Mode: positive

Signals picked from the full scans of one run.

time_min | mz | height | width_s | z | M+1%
0.05 | 158.007 | 1.1e1 | 6 | - | -
0.05 | 163.945 | 1.0e1 | 3 | - | -
0.08 | 145.936 | 2.5e1 | 4 | - | -
0.10 | 102.095 | 2.2e1 | 9 | - | -
0.12 | 100.511 | 7.1e0 | 2 | - | -
0.14 | 115.968 | 1.0e1 | 3 | - | -
0.14 | 135.944 | 1.0e1 | 5 | - | -
0.15 | 130.972 | 4.5e1 | 7 | - | -
0.19 | 113.967 | 6.2e1 | 18 | - | -
0.20 | 112.956 | 1.2e1 | 6 | - | -
0.20 | 156.969 | 7.1e0 | 6 | - | -
0.21 | 111.026 | 8.1e0 | 3 | - | -
0.22 | 182.975 | 8.9e0 | 6 | - | -
0.24 | 102.093 | 1.8e1 | 18 | - | -
0.24 | 184.978 | 7.1e0 | 5 | - | -
0.25 | 107.954 | 1.1e1 | 12 | - | -
0.28 | 186.962 | 2.3e1 | 3 | - | -
0.29 | 139.966 | 1.6e1 | 4 | - | -
0.33 | 143.957 | 1.5e1 | 6 | - | -
0.33 | 158.003 | 9.1e0 | 3 | - | -
0.34 | 145.931 | 2.5e1 | 11 | - | -
0.34 | 111.028 | 8.1e0 | 4 | - | -
0.36 | 130.969 | 3.5e1 | 10 | - | -
0.36 | 139.023 | 7.1e0 | 7 | - | -
0.37 | 118.944 | 2.0e1 | 8 | - | -
0.39 | 114.971 | 1.2e1 | 13 | - | -
0.40 | 281.065 | 7.1e0 | 5 | - | -
0.42 | 130.969 | 3.5e1 | 7 | - | -
0.42 | 186.961 | 2.4e1 | 9 | - | -
0.44 | 128.957 | 3.3e1 | 10 | - | -
0.45 | 139.971 | 1.6e1 | 4 | - | -
0.46 | 128.954 | 3.8e1 | 19 | - | -
0.47 | 143.965 | 1.6e1 | 4 | - | -
0.52 | 145.937 | 2.9e1 | 6 | - | -
0.52 | 142.964 | 2.3e1 | 6 | - | -
0.52 | 107.950 | 1.1e1 | 5 | - | -
0.53 | 118.943 | 1.5e1 | 8 | - | -
0.53 | 139.024 | 7.1e0 | 8 | - | -
0.55 | 130.968 | 3.1e1 | 9 | - | -
0.57 | 135.950 | 1.5e1 | 17 | - | -
0.57 | 158.009 | 1.0e1 | 3 | - | -
0.57 | 135.946 | 1.4e1 | 7 | - | -
0.60 | 145.933 | 2.5e1 | 6 | - | -
0.61 | 143.959 | 1.9e1 | 7 | - | -
0.62 | 113.967 | 5.9e1 | 15 | 1 | 12
0.66 | 102.096 | 1.8e1 | 7 | - | -
0.67 | 143.966 | 1.5e1 | 3 | - | -
0.67 | 107.955 | 9.1e0 | 5 | - | -
0.68 | 146.164 | 3.5e1 | 5 | - | -
0.69 | 105.006 | 3.7e1 | 4 | - | -
0.69 | 133.001 | 2.6e1 | 4 | - | -
0.69 | 127.029 | 1.5e1 | 3 | - | -
0.70 | 701.798 | 5.6e1 | 2 | - | -
0.70 | 330.859 | 5.5e1 | 3 | - | -
0.70 | 673.836 | 5.2e1 | 3 | - | -
0.70 | 300.908 | 4.9e1 | 3 | - | -
0.70 | 702.793 | 4.5e1 | 3 | - | -
0.70 | 443.886 | 3.9e1 | 3 | - | -
0.70 | 301.906 | 3.5e1 | 4 | - | -
0.70 | 123.044 | 2.7e1 | 4 | - | -
0.70 | 232.928 | 2.4e1 | 3 | - | -
0.70 | 152.040 | 2.1e1 | 4 | - | -
0.70 | 131.040 | 1.8e1 | 3 | - | -
0.70 | 530.864 | 1.4e1 | 3 | - | -
0.70 | 102.030 | 9.1e0 | 3 | - | -
0.71 | 270.949 | 4.5e1 | 4 | - | -
0.71 | 442.887 | 3.3e1 | 3 | - | -
0.71 | 145.943 | 3.2e1 | 4 | - | -
0.71 | 245.872 | 2.8e1 | 3 | - | -
0.72 | 256.945 | 5.2e1 | 3 | - | -
0.72 | 399.834 | 1.8e1 | 3 | - | -
0.73 | 100.028 | 3.4e1 | 4 | - | -
0.73 | 116.985 | 1.7e1 | 4 | - | -
0.73 | 151.949 | 1.3e1 | 3 | - | -
0.77 | 1131.484 | 6.0e1 | 3 | - | -
0.78 | 1207.444 | 5.2e1 | 2 | - | -
0.78 | 276.879 | 5.2e1 | 4 | - | -
0.78 | 1376.368 | 4.3e1 | 3 | - | -
0.78 | 999.542 | 3.9e1 | 3 | - | -
0.78 | 1283.405 | 3.4e1 | 3 | - | -
0.78 | 1075.510 | 3.0e1 | 3 | - | -
0.79 | 1294.389 | 6.2e1 | 2 | - | -
0.79 | 720.614 | 6.1e1 | 3 | - | -
0.79 | 798.622 | 6.1e1 | 4 | - | -
0.79 | 1468.329 | 5.8e1 | 3 | - | -
0.79 | 1088.504 | 5.6e1 | 4 | - | -
0.79 | 1290.396 | 5.6e1 | 2 | 1 | 80
0.79 | 1125.480 | 5.4e1 | 3 | - | -
0.79 | 1470.312 | 5.4e1 | 3 | - | -
0.79 | 1460.323 | 5.3e1 | 3 | - | -
0.79 | 1034.528 | 5.1e1 | 3 | - | -
0.79 | 1630.250 | 4.5e1 | 2 | - | -
0.79 | 1203.462 | 3.4e1 | 4 | - | -
0.85 | 149.066 | 5.9e1 | 2 | - | -
0.85 | 120.069 | 3.9e1 | 2 | - | -
0.87 | 215.021 | 5.9e1 | 4 | - | -
0.87 | 483.971 | 2.0e1 | 3 | - | -
0.89 | 203.058 | 3.2e1 | 4 | - | -
0.90 | 457.121 | 5.2e1 | 3 | - | -
0.90 | 166.920 | 1.5e1 | 4 | - | -
